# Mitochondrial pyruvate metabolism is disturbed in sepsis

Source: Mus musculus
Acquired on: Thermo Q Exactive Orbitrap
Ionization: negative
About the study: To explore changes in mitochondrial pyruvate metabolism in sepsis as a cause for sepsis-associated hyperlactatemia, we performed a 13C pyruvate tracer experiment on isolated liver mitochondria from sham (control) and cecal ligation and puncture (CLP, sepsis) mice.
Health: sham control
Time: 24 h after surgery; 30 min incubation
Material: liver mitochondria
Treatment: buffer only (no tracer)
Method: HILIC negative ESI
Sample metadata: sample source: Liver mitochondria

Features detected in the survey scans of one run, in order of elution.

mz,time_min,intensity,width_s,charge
261.999,1.51,4.3e5,3,-
216.098,1.52,1.1e7,3,1
298.113,1.52,7.2e6,3,1
191.067,1.52,5.3e6,2,-
259.103,1.52,5.1e6,2,1
115.921,1.52,4.2e6,21,-
325.123,1.52,3.6e6,3,1
305.156,1.52,3.6e6,2,-
186.100,1.52,3.5e6,3,-
113.024,1.52,2.8e6,47,-
89.024,1.52,2.6e6,5,-
218.077,1.52,2.5e6,3,-
119.035,1.52,2.2e6,28,-
246.120,1.52,2.1e6,3,-
268.102,1.52,2.0e6,2,-
143.035,1.52,1.4e6,49,-
176.092,1.52,1.1e6,3,-
239.124,1.52,1.0e6,3,-
275.146,1.52,9.9e5,3,-
304.069,1.52,5.0e5,2,-
355.133,1.52,4.5e5,3,-
179.056,1.53,9.1e6,3,1
189.088,1.53,6.2e6,3,-
339.138,1.53,4.2e6,2,1
239.076,1.53,3.6e6,3,1
232.093,1.53,2.6e6,3,-
346.182,1.53,2.1e6,2,-
182.049,1.53,9.8e5,2,-
178.072,1.53,9.6e5,3,-
174.088,1.53,8.0e5,2,-
71.014,1.53,7.9e5,6,-
649.230,1.53,7.2e5,3,1
225.061,1.53,6.3e5,3,-
215.032,1.53,6.2e5,3,-
270.081,1.53,5.4e5,3,-
161.045,1.54,4.9e6,16,-
483.132,1.54,1.7e6,3,-
274.140,1.54,1.7e6,3,-
499.106,1.54,1.5e6,2,-
658.232,1.54,1.5e6,3,1
